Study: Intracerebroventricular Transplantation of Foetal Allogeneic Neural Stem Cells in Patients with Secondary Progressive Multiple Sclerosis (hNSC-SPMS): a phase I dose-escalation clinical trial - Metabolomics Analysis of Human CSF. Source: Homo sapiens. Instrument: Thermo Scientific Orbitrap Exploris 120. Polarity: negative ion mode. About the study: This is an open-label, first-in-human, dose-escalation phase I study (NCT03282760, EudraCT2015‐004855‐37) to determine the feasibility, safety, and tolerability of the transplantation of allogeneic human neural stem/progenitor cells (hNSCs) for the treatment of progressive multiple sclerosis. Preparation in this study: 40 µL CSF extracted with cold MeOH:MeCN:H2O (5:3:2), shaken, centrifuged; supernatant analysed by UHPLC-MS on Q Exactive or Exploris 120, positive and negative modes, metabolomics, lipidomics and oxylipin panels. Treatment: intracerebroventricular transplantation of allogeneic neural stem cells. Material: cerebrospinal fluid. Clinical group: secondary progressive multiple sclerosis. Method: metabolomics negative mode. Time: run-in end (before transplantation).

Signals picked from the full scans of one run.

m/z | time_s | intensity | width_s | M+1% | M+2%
317.0613 | 124 | 2.9e5 | 2 | - | -
828.5761 | 124 | 2.8e5 | 9 | - | -
633.1205 | 124 | 2.6e5 | 1 | - | -
390.2947 | 124 | 2.0e5 | 11 | - | -
473.3852 | 124 | 1.7e5 | 4 | - | -
367.2225 | 124 | 1.6e5 | 5 | - | -
127.8973 | 124 | 1.4e5 | 9 | - | -
371.0658 | 124 | 1.3e5 | 1 | - | -
874.4905 | 124 | 1.2e5 | 4 | - | -
810.5291 | 124 | 1.1e5 | 7 | 50 | -
158.9104 | 124 | 1.1e5 | 2 | - | -
285.2072 | 124 | 1.0e5 | 6 | - | -
383.0453 | 124 | 8.9e4 | 1 | - | -
467.2321 | 124 | 8.1e4 | 10 | - | -
795.5515 | 124 | 8.1e4 | 5 | - | -
185.1547 | 124 | 7.5e4 | 3 | - | -
380.0499 | 124 | 7.5e4 | 1 | - | -
401.3020 | 124 | 9.8e5 | 1 | 22 | -
489.2777 | 124 | 5.1e5 | 2 | - | -
180.9568 | 124 | 4.2e5 | 9 | - | -
387.2866 | 124 | 3.1e5 | 1 | - | -
352.2018 | 124 | 2.8e5 | 6 | - | -
177.0557 | 124 | 2.7e5 | 2 | - | -
224.8036 | 124 | 1.2e5 | 4 | - | -
147.9589 | 124 | 1.0e5 | 76 | - | -
878.5912 | 124 | 8.4e4 | 6 | - | -
237.1496 | 124 | 1.1e6 | 2 | 17 | -
229.1809 | 124 | 6.5e5 | 1 | - | -
237.0440 | 124 | 6.1e5 | 1 | - | -
189.0921 | 124 | 4.4e5 | 2 | - | -
177.0921 | 124 | 2.1e5 | 3 | - | -
256.2363 | 124 | 2.1e5 | 16 | - | -
473.4031 | 124 | 1.9e5 | 3 | - | -
249.8405 | 124 | 1.7e5 | 3 | - | -
446.1704 | 124 | 1.3e5 | 9 | - | -
276.1135 | 124 | 1.2e5 | 2 | - | -
241.1810 | 124 | 1.2e5 | 3 | - | -
378.2938 | 124 | 1.2e5 | 7 | - | -
160.0378 | 124 | 1.1e5 | 5 | - | -
420.1526 | 124 | 9.8e4 | 10 | - | -
115.0037 | 124 | 9.8e4 | 10 | - | -
746.1378 | 124 | 9.3e4 | 3 | - | -
229.1445 | 124 | 8.8e4 | 2 | - | -
895.1549 | 124 | 7.6e4 | 3 | - | -
305.0671 | 125 | 6.9e5 | 1 | - | -
417.3406 | 125 | 4.0e5 | 5 | - | -
343.0525 | 125 | 3.0e5 | 1 | - | -
379.0503 | 125 | 2.8e5 | 2 | - | -
341.0436 | 125 | 2.7e5 | 1 | - | -
454.2743 | 125 | 2.3e5 | 6 | - | -
215.0514 | 125 | 2.2e5 | 1 | - | -
378.0542 | 125 | 2.1e5 | 3 | - | -
381.1955 | 125 | 2.1e5 | 2 | - | -
271.8877 | 125 | 1.5e5 | 5 | - | -
729.1417 | 125 | 1.4e5 | 3 | - | -
829.5794 | 125 | 1.4e5 | 9 | - | -
869.6752 | 125 | 1.3e5 | 8 | - | -
418.3257 | 125 | 1.3e5 | 3 | - | -
305.1759 | 125 | 1.3e5 | 1 | - | -
429.0505 | 125 | 1.2e5 | 2 | - | -
745.1376 | 125 | 1.1e5 | 2 | - | -
554.3463 | 125 | 9.9e4 | 1 | - | -
319.0516 | 125 | 9.8e4 | 2 | - | -
447.0639 | 125 | 9.8e4 | 5 | - | -
445.0847 | 125 | 9.3e4 | 7 | - | -
281.0137 | 125 | 8.6e4 | 2 | - | -
818.5480 | 125 | 7.5e4 | 2 | - | -
256.0579 | 125 | 7.0e4 | 2 | - | -
213.1496 | 125 | 8.1e5 | 2 | - | -
301.0057 | 125 | 7.9e5 | 1 | - | -
271.1915 | 125 | 5.0e5 | 2 | - | -
245.8449 | 125 | 4.2e5 | 4 | - | -
362.0619 | 125 | 4.0e5 | 1 | - | -
363.0602 | 125 | 2.9e5 | 1 | - | -
156.9123 | 125 | 2.5e5 | 4 | - | -
293.1758 | 125 | 2.2e5 | 2 | - | -
462.1156 | 125 | 1.8e5 | 18 | - | -
155.0017 | 125 | 1.4e5 | 20 | - | -
405.2677 | 125 | 1.3e5 | 6 | - | -
219.1027 | 125 | 1.0e5 | 3 | - | -
282.9952 | 125 | 1.0e5 | 3 | - | -
821.6087 | 125 | 9.3e4 | 9 | - | -
343.2674 | 125 | 8.7e4 | 6 | - | -
444.2447 | 125 | 7.7e4 | 5 | - | -
158.9102 | 125 | 7.5e4 | 1 | - | -
444.1983 | 125 | 7.0e4 | 6 | - | -
101.0608 | 125 | 6.8e4 | 2 | - | -
383.1747 | 125 | 3.6e5 | 8 | - | -
375.0787 | 125 | 3.1e5 | 1 | - | -
366.1635 | 125 | 2.5e5 | 5 | - | -
283.1916 | 125 | 1.8e5 | 2 | - | -
253.2173 | 125 | 1.8e5 | 7 | - | -
216.8538 | 125 | 1.7e5 | 2 | - | -
284.2675 | 125 | 1.6e5 | 10 | - | -
158.9391 | 125 | 1.6e5 | 2 | - | -
597.0994 | 125 | 1.6e5 | 3 | - | -
201.9575 | 125 | 1.4e5 | 2 | - | -
794.5478 | 125 | 1.4e5 | 6 | - | -
431.2281 | 125 | 1.2e5 | 2 | - | -
669.1749 | 125 | 1.1e5 | 7 | - | -
371.2260 | 125 | 1.1e5 | 2 | - | -
806.1955 | 125 | 1.0e5 | 4 | - | -
153.8686 | 125 | 8.4e4 | 2 | - | -
451.0226 | 125 | 8.2e4 | 1 | - | -
902.5219 | 125 | 8.0e4 | 6 | - | -
122.9513 | 125 | 7.0e4 | 4 | - | -
255.2330 | 125 | 1.1e6 | 38 | - | -
306.2013 | 125 | 6.8e5 | 5 | 15 | -
306.1967 | 125 | 3.9e5 | 5 | 26 | -
407.2654 | 125 | 3.6e5 | 8 | - | -
449.2945 | 125 | 2.9e5 | 4 | - | -
804.1974 | 125 | 2.2e5 | 5 | - | -
820.5641 | 125 | 2.2e5 | 2 | - | -
669.1206 | 125 | 2.1e5 | 4 | 53 | -
743.1393 | 125 | 2.1e5 | 5 | 66 | -
205.0870 | 125 | 1.8e5 | 1 | - | -
430.1821 | 125 | 1.1e5 | 7 | - | -
794.5280 | 125 | 9.5e4 | 10 | - | -
179.0714 | 125 | 9.5e4 | 1 | - | -
361.2781 | 125 | 9.4e4 | 5 | - | -
533.3518 | 125 | 8.8e4 | 6 | - | -
403.2519 | 125 | 8.7e4 | 6 | - | -
793.1676 | 125 | 8.4e4 | 6 | - | -
819.5519 | 125 | 8.0e4 | 7 | - | -
469.2923 | 125 | 7.4e4 | 2 | - | -
285.0832 | 125 | 7.1e4 | 1 | - | -
425.1853 | 126 | 7.9e5 | 5 | 14 | 10
411.1696 | 126 | 7.1e5 | 6 | 15 | -
117.9287 | 126 | 5.5e5 | 4 | - | -
341.1740 | 126 | 4.1e5 | 9 | - | -
371.1382 | 126 | 4.0e5 | 7 | - | -
335.1173 | 126 | 3.9e5 | 1 | - | -
403.2886 | 126 | 3.6e5 | 5 | 28 | -
534.4093 | 126 | 3.6e5 | 4 | - | -
520.3938 | 126 | 3.1e5 | 2 | - | -
443.1959 | 126 | 2.8e5 | 7 | - | -
367.1609 | 126 | 2.5e5 | 8 | - | -
672.1001 | 126 | 2.4e5 | 3 | - | -
357.2282 | 126 | 2.3e5 | 2 | - | -
403.3248 | 126 | 2.2e5 | 4 | - | -
596.1022 | 126 | 1.8e5 | 2 | - | -
343.1708 | 126 | 1.7e5 | 7 | - | -
419.2834 | 126 | 1.5e5 | 4 | - | -
211.1273 | 126 | 1.4e5 | 3 | - | -
593.1225 | 126 | 1.3e5 | 6 | - | -
893.1556 | 126 | 1.2e5 | 4 | - | -
405.3042 | 126 | 1.2e5 | 2 | - | -
359.2624 | 126 | 1.1e5 | 4 | - | -
509.3621 | 126 | 1.1e5 | 5 | - | -
451.2914 | 126 | 1.1e5 | 4 | - | -
112.9225 | 126 | 9.9e4 | 4 | - | -
339.2359 | 126 | 8.7e4 | 4 | - | -
674.0980 | 126 | 7.7e4 | 2 | - | -
157.1234 | 126 | 5.9e5 | 1 | - | -
443.2421 | 126 | 3.5e5 | 9 | - | -
391.2891 | 126 | 1.4e5 | 7 | - | -
68.9958 | 126 | 1.1e5 | 8 | - | -
583.3814 | 126 | 1.0e5 | 1 | - | -
277.0333 | 127 | 1.5e6 | 1 | - | -
286.0645 | 127 | 1.4e6 | 2 | - | -
321.0628 | 127 | 1.3e6 | 1 | - | -
379.2162 | 127 | 1.2e6 | 2 | - | -
351.0343 | 127 | 1.2e6 | 2 | - | -
387.0972 | 127 | 1.1e6 | 2 | - | -
127.0013 | 127 | 9.3e5 | 3 | - | -
134.8661 | 127 | 8.6e5 | 2 | - | -
301.0059 | 127 | 6.6e5 | 2 | - | -
843.5949 | 127 | 5.2e5 | 10 | - | -
587.2212 | 127 | 5.1e5 | 2 | - | -
126.9647 | 127 | 8.3e5 | 17 | - | -
316.0573 | 127 | 7.5e5 | 2 | - | -
545.2644 | 127 | 7.5e5 | 2 | - | -
151.0065 | 127 | 5.5e5 | 2 | - | -
461.1161 | 127 | 8.5e5 | 20 | - | -
287.0619 | 128 | 9.1e5 | 2 | - | -
78.9189 | 128 | 5.0e5 | 15 | - | -
366.2208 | 128 | 1.3e6 | 2 | - | -
842.5916 | 128 | 6.3e5 | 6 | - | -
846.6156 | 128 | 3.7e5 | 2 | - | -
221.1214 | 128 | 9.0e5 | 4 | 12 | -
247.8429 | 128 | 3.1e5 | 3 | - | -
521.1370 | 128 | 2.8e5 | 6 | - | -
793.5349 | 128 | 2.1e5 | 2 | - | -
191.1077 | 128 | 1.4e5 | 1 | - | -
263.0596 | 128 | 1.1e6 | 1 | - | -
375.0418 | 128 | 6.1e5 | 2 | - | -
417.3221 | 128 | 3.7e5 | 11 | - | -
335.1173 | 128 | 3.7e5 | 2 | - | -
669.1205 | 128 | 3.4e5 | 2 | - | -
805.1950 | 128 | 3.3e5 | 1 | - | -
804.1969 | 128 | 3.0e5 | 2 | - | -
582.3773 | 128 | 2.0e5 | 2 | - | -
249.8407 | 128 | 1.1e5 | 1 | - | -
503.0305 | 129 | 1.6e6 | 1 | - | -
357.0138 | 129 | 1.2e6 | 1 | 26 | -
203.1077 | 129 | 3.5e5 | 1 | - | -
465.0746 | 129 | 3.3e5 | 2 | - | -
744.1398 | 129 | 2.7e5 | 5 | - | -
361.2781 | 129 | 1.9e5 | 2 | - | -
378.2938 | 129 | 1.8e5 | 2 | - | -
201.9575 | 129 | 1.4e5 | 1 | - | -
611.4019 | 129 | 1.3e5 | 1 | - | -
149.9447 | 129 | 1.1e5 | 2 | - | -
421.2626 | 129 | 9.6e4 | 1 | - | -
403.2522 | 129 | 9.0e4 | 1 | - | -
443.1414 | 129 | 3.8e5 | 4 | - | -
820.5631 | 129 | 2.6e5 | 7 | - | -
501.0513 | 129 | 2.5e5 | 1 | - | -
353.2066 | 129 | 2.1e5 | 2 | - | -
368.2187 | 129 | 1.9e5 | 2 | - | -
418.3442 | 129 | 1.5e5 | 1 | - | -
405.2678 | 129 | 1.5e5 | 5 | - | -
71.0139 | 129 | 7.7e4 | 1 | - | -
371.2439 | 129 | 1.3e6 | 1 | - | -
169.1234 | 129 | 1.2e6 | 2 | - | -
467.2321 | 129 | 3.1e5 | 2 | - | -
792.5758 | 129 | 2.4e5 | 4 | - | -
411.0011 | 129 | 2.3e5 | 2 | - | -
313.2021 | 129 | 2.0e5 | 2 | - | -
112.9880 | 129 | 1.6e5 | 5 | - | -
383.1747 | 129 | 4.7e5 | 8 | - | -
409.1903 | 129 | 4.5e5 | 1 | - | -
114.9341 | 129 | 4.5e5 | 3 | - | -
303.0745 | 130 | 1.6e6 | 1 | - | -
275.0364 | 130 | 1.2e6 | 1 | - | -
207.1391 | 130 | 6.6e5 | 2 | - | -
277.0334 | 130 | 6.0e5 | 1 | - | -
195.0150 | 130 | 4.9e5 | 1 | - | -
443.1957 | 130 | 3.6e5 | 6 | - | -
431.1841 | 130 | 3.2e5 | 1 | - | -
495.2997 | 130 | 2.6e5 | 2 | - | -
798.1274 | 130 | 2.0e5 | 1 | 80 | -
149.0608 | 130 | 1.7e5 | 4 | - | -
134.0472 | 130 | 1.4e5 | 2 | - | -
869.6106 | 130 | 1.3e5 | 3 | - | -
462.1159 | 130 | 3.3e5 | 2 | - | -
519.1579 | 130 | 2.2e5 | 4 | - | -
829.5791 | 130 | 1.5e5 | 3 | - | -
594.1226 | 130 | 1.4e5 | 2 | - | -
743.1392 | 130 | 4.1e5 | 7 | - | -
685.1515 | 130 | 3.4e5 | 3 | - | -
237.0441 | 130 | 3.0e5 | 2 | - | -
253.0753 | 131 | 8.0e5 | 1 | - | -
463.3282 | 131 | 7.7e5 | 1 | - | -
429.1801 | 131 | 6.1e5 | 4 | 22 | -
80.9169 | 131 | 5.2e5 | 60 | - | -
445.2391 | 131 | 5.0e5 | 2 | - | -
533.3518 | 131 | 2.9e5 | 2 | - | -
315.0578 | 131 | 1.5e6 | 2 | - | -
443.2420 | 131 | 1.3e6 | 1 | - | -
136.8917 | 131 | 1.1e6 | 2 | - | -
375.0597 | 131 | 9.8e5 | 1 | - | -
673.0971 | 131 | 9.2e5 | 5 | 35 | -
419.1515 | 131 | 8.5e5 | 6 | 16 | 41
168.0197 | 131 | 5.0e5 | 1 | - | -
135.8948 | 131 | 4.9e5 | 1 | - | -
169.0170 | 131 | 4.1e5 | 2 | - | -
470.2608 | 131 | 3.5e5 | 2 | - | -
136.8631 | 131 | 3.3e5 | 3 | - | -
446.1702 | 131 | 3.2e5 | 1 | - | -
317.0548 | 131 | 2.2e5 | 2 | - | -
393.0704 | 131 | 2.1e5 | 1 | - | -
457.2094 | 131 | 1.6e5 | 2 | - | -
132.9002 | 131 | 1.4e5 | 3 | - | -
669.1206 | 131 | 1.4e5 | 4 | - | -
151.0065 | 131 | 1.4e5 | 3 | - | -
137.8919 | 131 | 1.4e5 | 2 | - | -
245.8450 | 131 | 1.2e5 | 5 | - | -
163.0402 | 131 | 9.4e4 | 4 | - | -
672.1000 | 131 | 1.0e6 | 6 | - | -
457.1574 | 131 | 7.1e5 | 1 | - | -
452.0722 | 131 | 4.3e5 | 1 | - | -
316.0570 | 131 | 3.9e5 | 2 | - | -
418.3442 | 131 | 2.9e5 | 5 | - | -
469.2830 | 131 | 2.2e5 | 6 | - | -
343.0526 | 131 | 1.9e5 | 2 | - | -
377.0757 | 131 | 1.8e5 | 2 | - | -
721.1281 | 131 | 1.5e5 | 4 | - | -
611.3839 | 131 | 1.3e5 | 4 | - | -
301.0409 | 131 | 1.2e5 | 2 | - | -
207.1058 | 131 | 9.6e4 | 2 | - | -
587.2205 | 131 | 6.7e5 | 1 | - | -
335.0033 | 131 | 5.6e5 | 1 | - | -
745.1182 | 131 | 4.4e5 | 4 | - | -
282.9948 | 131 | 3.5e5 | 1 | - | -
255.1966 | 131 | 2.8e5 | 2 | - | -
409.1358 | 131 | 2.8e5 | 2 | - | -
686.1525 | 131 | 2.6e5 | 3 | 58 | -
445.2809 | 131 | 2.4e5 | 2 | - | -
419.2834 | 131 | 2.2e5 | 3 | - | -
505.0515 | 131 | 1.9e5 | 5 | - | -
147.9588 | 131 | 1.4e5 | 6 | - | -
523.0620 | 131 | 1.3e5 | 1 | - | -
179.0562 | 131 | 1.3e5 | 4 | - | -
359.2624 | 131 | 1.2e5 | 4 | - | -
354.2031 | 131 | 1.2e5 | 3 | - | -
509.0644 | 132 | 1.2e6 | 1 | - | -
495.0489 | 132 | 9.1e5 | 1 | 39 | -
277.1809 | 132 | 4.1e5 | 1 | - | -
745.1379 | 132 | 1.8e5 | 6 | - | -
143.0714 | 132 | 9.8e4 | 4 | - | -
407.2832 | 132 | 9.6e4 | 3 | - | -
832.6021 | 132 | 8.9e4 | 3 | - | -
598.0987 | 132 | 3.8e5 | 4 | 31 | -
421.3091 | 132 | 2.1e5 | 3 | - | -
381.1954 | 132 | 2.1e5 | 7 | - | -
391.1253 | 132 | 1.4e5 | 2 | - | -
113.0244 | 132 | 1.2e5 | 2 | - | -
224.8035 | 132 | 1.1e5 | 3 | - | -
667.1412 | 132 | 1.1e5 | 3 | - | -
161.0458 | 132 | 1.1e6 | 1 | - | -
431.3378 | 132 | 6.7e5 | 2 | 28 | -
315.0214 | 132 | 4.1e5 | 1 | - | -
593.1223 | 132 | 1.9e5 | 6 | - | -
281.2486 | 132 | 1.8e5 | 7 | - | -
241.2173 | 132 | 1.7e5 | 7 | - | -
535.4029 | 132 | 1.7e5 | 4 | - | -
129.0557 | 132 | 1.6e5 | 7 | - | -
545.2642 | 132 | 1.3e5 | 3 | - | -
955.1216 | 132 | 1.1e5 | 4 | - | -
339.2360 | 132 | 1.1e5 | 3 | - | -
445.3535 | 132 | 1.4e6 | 2 | 27 | -
375.0788 | 132 | 1.3e6 | 1 | 19 | -
307.1944 | 132 | 7.5e5 | 6 | 17 | -
403.3247 | 132 | 3.4e5 | 4 | - | -
253.2172 | 132 | 3.0e5 | 4 | - | -
746.1189 | 132 | 3.0e5 | 3 | 69 | -
465.3072 | 132 | 3.0e5 | 11 | - | -
253.1809 | 132 | 2.7e5 | 2 | - | -
412.1715 | 132 | 2.0e5 | 5 | - | -
509.2611 | 132 | 1.7e5 | 6 | - | -
793.5349 | 132 | 1.6e5 | 3 | - | -
611.4018 | 132 | 1.5e5 | 4 | 54 | -
343.2674 | 132 | 1.4e5 | 4 | - | -
820.6015 | 132 | 1.2e5 | 3 | - | -
893.6101 | 132 | 1.1e5 | 3 | - | -
195.1390 | 132 | 8.9e4 | 1 | - | -
155.8657 | 132 | 7.8e4 | 2 | - | -
306.2011 | 133 | 1.4e6 | 5 | - | -
327.2178 | 133 | 9.5e5 | 1 | 18 | -
306.1967 | 133 | 7.0e5 | 6 | - | -
313.2385 | 133 | 6.4e5 | 1 | - | -
284.2676 | 133 | 1.7e5 | 7 | - | -
535.4131 | 133 | 1.6e5 | 3 | - | -
367.1675 | 133 | 1.4e5 | 4 | - | -
658.1570 | 133 | 1.1e5 | 2 | - | -
547.4221 | 133 | 9.5e4 | 2 | - | -
221.0668 | 133 | 7.6e4 | 3 | - | -
313.0965 | 133 | 7.8e5 | 1 | - | -
311.0629 | 133 | 7.0e5 | 1 | - | -
426.1879 | 133 | 2.6e5 | 5 | - | -
155.0017 | 133 | 1.9e5 | 6 | - | -
253.1444 | 133 | 8.1e4 | 2 | - | -
618.4844 | 133 | 7.3e4 | 1 | - | -
431.0327 | 133 | 1.4e6 | 1 | 30 | 18
241.1810 | 133 | 6.1e5 | 2 | - | -
463.0590 | 133 | 5.7e5 | 1 | - | -
519.0430 | 133 | 5.3e5 | 1 | - | -
352.2017 | 133 | 4.1e5 | 4 | - | -
279.1965 | 133 | 2.5e5 | 1 | - | -
671.1729 | 133 | 2.5e5 | 4 | 44 | -
391.2887 | 133 | 2.3e5 | 7 | - | -
335.1175 | 133 | 1.5e5 | 2 | - | -
404.2919 | 133 | 1.4e5 | 3 | - | -
271.2279 | 133 | 1.2e5 | 2 | - | -
685.1148 | 133 | 1.1e5 | 2 | - | -
135.0425 | 133 | 9.4e4 | 3 | - | -
585.5283 | 133 | 7.8e4 | 3 | - | -
391.0194 | 134 | 1.2e6 | 1 | 26 | -
411.1696 | 134 | 1.1e6 | 6 | - | -
449.2945 | 134 | 7.4e5 | 4 | 21 | 33
353.1997 | 134 | 6.7e5 | 6 | - | -
517.0462 | 134 | 6.1e5 | 1 | - | -
655.1592 | 134 | 5.4e5 | 5 | 50 | 36
451.0400 | 134 | 4.1e5 | 2 | - | -
377.0037 | 134 | 2.5e5 | 2 | - | -
283.1551 | 134 | 2.4e5 | 1 | - | -
823.1151 | 134 | 2.4e5 | 2 | - | -
269.2122 | 134 | 2.2e5 | 4 | - | -
284.9744 | 134 | 2.1e5 | 1 | - | -
701.5942 | 134 | 2.1e5 | 4 | - | -
318.9798 | 134 | 1.8e5 | 1 | - | -
794.5481 | 134 | 1.6e5 | 3 | 59 | -
403.2521 | 134 | 1.3e5 | 4 | - | -
363.1851 | 134 | 1.3e5 | 3 | - | -
341.1971 | 134 | 1.2e5 | 2 | - | -
485.0203 | 134 | 9.7e4 | 1 | - | -
870.6224 | 134 | 9.3e4 | 3 | - | -
806.1941 | 134 | 6.9e4 | 2 | - | -
425.1853 | 134 | 1.5e6 | 8 | - | -
389.0945 | 134 | 1.5e6 | 1 | - | -
374.0440 | 134 | 1.4e6 | 1 | - | -
311.2228 | 134 | 1.2e6 | 2 | 16 | -
375.0419 | 134 | 1.2e6 | 1 | - | -
225.0076 | 134 | 9.8e5 | 2 | - | -
417.3406 | 134 | 7.4e5 | 11 | - | -
240.0229 | 134 | 6.9e5 | 1 | - | -
405.2857 | 134 | 5.5e5 | 1 | 30 | -
315.2541 | 134 | 4.2e5 | 1 | - | -
65.0145 | 134 | 3.4e5 | 4 | - | -
